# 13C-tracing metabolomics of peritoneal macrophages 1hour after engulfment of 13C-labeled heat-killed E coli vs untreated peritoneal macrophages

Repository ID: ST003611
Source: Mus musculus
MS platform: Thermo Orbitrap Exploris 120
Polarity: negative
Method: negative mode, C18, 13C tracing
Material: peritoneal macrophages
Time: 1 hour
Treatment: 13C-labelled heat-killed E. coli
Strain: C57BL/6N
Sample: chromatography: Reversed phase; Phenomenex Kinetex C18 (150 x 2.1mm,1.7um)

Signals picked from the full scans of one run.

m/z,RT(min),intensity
174.992,0.21,1.7e5
78.919,0.22,5.7e5
177.968,0.22,2.4e5
236.971,0.23,5.7e5
103.040,0.23,4.3e5
89.024,0.23,2.1e5
194.906,0.24,3.4e5
115.040,0.24,1.2e5
96.960,0.25,9.9e4
117.929,0.25,2.2e5
126.905,0.26,1.8e5
121.030,0.26,9.3e4
126.965,0.26,6.1e5
83.025,0.26,4.7e5
78.919,0.27,5.8e5
75.009,0.27,1.9e5
98.025,0.27,1.6e5
68.014,0.27,1.5e5
117.929,0.27,2.1e5
120.032,0.28,2.4e5
96.970,0.29,1.5e5
78.919,0.30,6.1e5
129.056,0.30,1.6e5
127.001,0.31,3.4e5
117.929,0.31,2.2e5
126.905,0.31,1.7e5
177.968,0.32,2.3e5
120.032,0.35,2.4e5
99.006,0.35,1.5e5
194.906,0.36,3.4e5
78.919,0.36,5.8e5
96.960,0.37,1.1e5
120.032,0.39,2.3e5
78.919,0.39,6.0e5
126.905,0.39,1.8e5
177.968,0.40,2.3e5
129.056,0.40,1.7e5
773.534,0.40,1.2e5
96.970,0.40,1.6e5
87.009,0.41,1.1e5
194.906,0.42,3.6e5
121.030,0.42,8.9e4
83.025,0.43,4.3e5
177.968,0.44,2.4e5
89.024,0.44,2.1e5
126.905,0.44,1.7e5
117.929,0.44,2.0e5
127.001,0.47,3.0e5
166.994,0.47,1.1e5
177.968,0.48,2.3e5
97.041,0.48,9.8e4
194.906,0.50,3.9e5
117.929,0.50,2.5e5
114.934,0.50,1.0e5
78.919,0.50,6.8e5
126.965,0.50,6.6e5
342.998,0.50,3.9e5
216.854,0.50,2.8e5
68.014,0.50,1.6e5
365.988,0.50,1.3e5
80.917,0.51,6.8e5
96.970,0.51,2.1e5
368.985,0.51,2.9e5
129.019,0.51,2.7e5
174.992,0.51,2.1e5
718.374,0.51,1.0e5
351.012,0.51,4.9e5
369.983,0.51,3.0e5
335.048,0.51,2.9e5
629.135,0.51,2.8e5
408.077,0.51,2.4e5
173.996,0.51,2.1e5
444.971,0.51,1.9e5
158.939,0.51,1.5e5
697.010,0.51,1.3e5
659.068,0.51,1.2e5
445.968,0.51,1.2e5
606.075,0.52,7.6e5
126.965,0.52,6.9e5
83.025,0.52,5.3e5
172.998,0.52,4.8e5
302.534,0.52,4.8e5
356.993,0.52,4.7e5
383.107,0.52,4.5e5
202.987,0.52,4.3e5
333.023,0.52,2.0e5
678.039,0.52,1.9e5
613.140,0.52,1.9e5
426.998,0.52,1.9e5
166.008,0.52,1.8e5
677.041,0.52,1.6e5
284.033,0.52,1.2e5
696.011,0.52,1.1e5
405.067,0.52,9.8e4
313.053,0.52,9.8e4
203.535,0.52,9.7e4
354.061,0.52,9.2e5
565.048,0.52,5.5e5
215.067,0.52,4.7e5
78.959,0.52,2.3e5
147.959,0.52,1.8e5
273.966,0.52,1.8e5
229.047,0.52,1.0e5
289.996,0.53,4.8e5
391.009,0.53,4.1e5
210.029,0.53,2.8e5
381.698,0.53,2.7e5
315.042,0.53,2.5e5
247.057,0.53,1.6e5
288.998,0.53,1.4e5
232.940,0.53,9.9e4
268.916,0.53,7.1e5
284.911,0.53,5.5e5
558.065,0.53,4.4e5
353.995,0.53,2.4e5
358.948,0.53,2.1e5
434.228,0.53,1.7e5
471.252,0.53,1.4e5
344.674,0.53,1.1e5
764.403,0.53,9.5e4
351.997,0.54,6.1e5
461.082,0.54,4.0e5
427.007,0.54,2.6e5
389.051,0.54,1.1e5
338.989,0.55,9.9e5
354.984,0.55,6.0e5
389.060,0.55,5.3e5
88.040,0.55,4.4e5
510.087,0.55,4.2e5
338.067,0.55,4.1e5
477.076,0.55,4.0e5
207.015,0.55,3.4e5
445.978,0.55,3.1e5
370.979,0.55,2.6e5
444.980,0.55,2.6e5
422.061,0.55,2.5e5
429.021,0.55,2.3e5
445.016,0.55,1.9e5
282.953,0.55,1.9e5
399.010,0.55,1.7e5
166.966,0.55,1.6e5
415.005,0.55,1.5e5
431.036,0.55,1.4e5
519.052,0.55,1.2e5
275.089,0.55,1.2e5
387.010,0.55,1.1e5
182.997,0.55,1.0e5
449.974,0.55,9.9e4
509.241,0.55,9.3e5
640.140,0.55,7.7e5
289.033,0.55,6.3e5
326.989,0.55,5.1e5
261.073,0.55,4.7e5
508.237,0.55,4.5e5
85.029,0.55,4.0e5
314.905,0.55,3.4e5
161.046,0.55,3.4e5
120.032,0.55,3.3e5
494.092,0.55,3.3e5
289.068,0.55,3.3e5
333.059,0.55,2.5e5
303.083,0.55,2.1e5
268.983,0.55,2.1e5
188.056,0.55,2.1e5
507.234,0.55,2.0e5
116.035,0.55,1.8e5
99.926,0.55,1.8e5
171.834,0.55,1.8e5
266.005,0.55,1.7e5
422.954,0.55,1.7e5
509.022,0.55,1.7e5
112.040,0.55,1.6e5
192.958,0.55,1.6e5
513.251,0.55,1.5e5
204.004,0.55,1.5e5
166.975,0.55,1.5e5
378.981,0.55,1.4e5
493.027,0.55,1.3e5
271.057,0.55,1.3e5
178.054,0.55,1.3e5
609.225,0.55,1.2e5
218.067,0.55,1.1e5
308.978,0.55,1.1e5
243.027,0.55,9.6e4
129.019,0.56,9.7e5
244.023,0.56,9.6e5
122.976,0.56,6.6e5
197.895,0.56,5.2e5
445.053,0.56,4.9e5
282.963,0.56,4.7e5
193.035,0.56,4.7e5
172.832,0.56,4.0e5
322.045,0.56,3.9e5
72.993,0.56,2.9e5
260.089,0.56,2.5e5
225.110,0.56,2.4e5
187.061,0.56,2.2e5
506.231,0.56,2.1e5
331.055,0.56,2.1e5
426.022,0.56,2.0e5
364.945,0.56,1.9e5
93.021,0.56,1.8e5
219.062,0.56,1.8e5
313.044,0.56,1.8e5
402.995,0.56,1.8e5
131.035,0.56,1.7e5
111.009,0.56,1.7e5
198.893,0.56,1.7e5
114.020,0.56,1.6e5
503.221,0.56,1.4e5
257.007,0.56,1.4e5
152.986,0.56,1.3e5
258.038,0.56,1.2e5
134.047,0.56,1.1e5
190.018,0.56,1.0e5
190.036,0.56,1.0e5
138.971,0.56,9.9e4
523.057,0.56,9.6e4
243.062,0.56,9.0e4
422.071,0.56,9.2e5
165.040,0.56,7.7e5
117.019,0.56,7.5e5
88.040,0.56,7.5e5
140.986,0.56,7.1e5
342.060,0.56,7.0e5
425.081,0.56,6.8e5
162.842,0.56,5.6e5
154.928,0.56,5.4e5
138.980,0.56,5.0e5
98.974,0.56,4.9e5
230.007,0.56,4.8e5
217.083,0.56,4.8e5
236.078,0.56,4.7e5
216.928,0.56,4.6e5
332.059,0.56,4.4e5
137.892,0.56,4.3e5
173.046,0.56,4.2e5
300.049,0.56,4.1e5
110.985,0.56,3.9e5
87.008,0.56,3.9e5
102.056,0.56,3.8e5
288.778,0.56,3.6e5
159.066,0.56,3.6e5
267.072,0.56,3.5e5
231.099,0.56,3.5e5
248.053,0.56,3.1e5
171.041,0.56,3.0e5
154.975,0.56,2.9e5
158.925,0.56,2.8e5
326.039,0.56,2.7e5
231.087,0.56,2.7e5
178.894,0.56,2.7e5
95.952,0.56,2.6e5
322.078,0.56,2.5e5
188.866,0.56,2.5e5
404.020,0.56,2.5e5
186.041,0.56,2.5e5
215.092,0.56,2.4e5
225.841,0.56,2.4e5
326.065,0.56,2.4e5
155.012,0.56,2.3e5
325.091,0.56,2.2e5
460.028,0.56,2.2e5
119.035,0.56,2.2e5
343.020,0.56,2.1e5
189.864,0.56,2.0e5
103.004,0.56,2.0e5
208.867,0.56,1.9e5
406.076,0.56,1.9e5
236.957,0.56,1.9e5
251.989,0.56,1.8e5
454.977,0.56,1.8e5
346.993,0.56,1.8e5
156.925,0.56,1.8e5
337.078,0.56,1.7e5
169.834,0.56,1.6e5
273.098,0.56,1.6e5
287.841,0.56,1.6e5
144.870,0.56,1.5e5
178.884,0.56,1.5e5
178.940,0.56,1.4e5
390.900,0.56,1.4e5
163.025,0.56,1.4e5
164.838,0.56,1.4e5
249.979,0.56,1.4e5
247.082,0.56,1.3e5
249.040,0.56,1.2e5
199.001,0.56,1.2e5
224.843,0.56,1.2e5
505.227,0.56,1.2e5
227.838,0.56,1.2e5
428.091,0.56,1.2e5
80.975,0.56,1.1e5
112.937,0.56,1.0e5
103.059,0.56,1.0e5
159.030,0.56,1.0e5
275.017,0.56,1.0e5
287.114,0.56,9.9e4
347.040,0.56,9.9e5
80.917,0.56,8.1e5
287.052,0.56,6.2e5
112.955,0.56,5.9e5
87.009,0.56,5.0e5
164.840,0.56,4.6e5
167.834,0.56,4.4e5
290.088,0.56,4.2e5
367.068,0.56,4.1e5
212.023,0.56,3.9e5
304.061,0.56,3.0e5
166.835,0.56,2.8e5
646.695,0.56,2.6e5
351.977,0.56,2.6e5
406.018,0.56,2.5e5
206.870,0.56,2.5e5
412.882,0.56,2.5e5
310.090,0.56,2.4e5
124.991,0.56,2.4e5
338.109,0.56,2.4e5
137.987,0.56,2.3e5
144.030,0.56,2.1e5
111.020,0.56,2.0e5
201.077,0.56,1.8e5
217.072,0.56,1.8e5
242.991,0.56,1.7e5
213.017,0.56,1.7e5
727.722,0.56,1.6e5
274.105,0.56,1.4e5
358.003,0.56,1.3e5
520.048,0.56,1.3e5
379.972,0.56,1.3e5
290.775,0.56,1.2e5
478.265,0.56,1.1e5
203.067,0.57,9.1e5
226.996,0.57,7.0e5
350.109,0.57,6.7e5
309.087,0.57,5.4e5
92.928,0.57,4.5e5
311.093,0.57,4.5e5
94.925,0.57,3.5e5
173.057,0.57,3.3e5
179.056,0.57,3.3e5
226.012,0.57,3.0e5
341.999,0.57,3.0e5
92.034,0.57,2.7e5
203.092,0.57,2.7e5
173.009,0.57,2.6e5
198.918,0.57,2.3e5
208.986,0.57,1.7e5
205.072,0.57,1.6e5
272.089,0.57,1.6e5
294.029,0.57,1.6e5
313.100,0.57,1.5e5
320.056,0.57,1.5e5
187.072,0.57,1.3e5
387.090,0.57,1.2e5
215.056,0.57,1.0e5
153.869,0.57,8.1e5
404.053,0.57,8.0e5
247.094,0.57,5.5e5
401.118,0.57,4.5e5
183.016,0.57,3.8e5
219.087,0.57,3.8e5
352.082,0.57,3.4e5
126.905,0.57,3.1e5
302.055,0.57,2.7e5
157.062,0.57,2.2e5
160.062,0.57,2.2e5
502.030,0.57,1.7e5
307.075,0.57,1.5e5
492.070,0.57,1.4e5
138.890,0.57,1.3e5
386.086,0.57,1.1e5
383.966,0.57,9.3e4
110.976,0.58,7.5e5
133.992,0.58,6.0e5
237.989,0.58,2.1e5
211.001,0.58,2.1e5
218.036,0.58,2.0e5
140.012,0.58,9.0e5
166.018,0.58,8.6e5
126.965,0.58,7.2e5
366.104,0.58,5.4e5
208.029,0.58,3.9e5
168.043,0.58,3.7e5
280.036,0.58,1.7e5
154.869,0.58,1.2e5
196.029,0.58,1.2e5
321.966,0.58,1.1e5
165.019,0.59,6.4e5
155.866,0.59,4.1e5
191.067,0.59,3.0e5
210.931,0.59,1.6e5
197.808,0.59,1.3e5
351.073,0.59,6.6e5
259.130,0.59,4.6e5
232.094,0.59,3.4e5
542.010,0.59,3.2e5
347.053,0.59,3.0e5
404.014,0.59,2.8e5
355.086,0.59,2.6e5
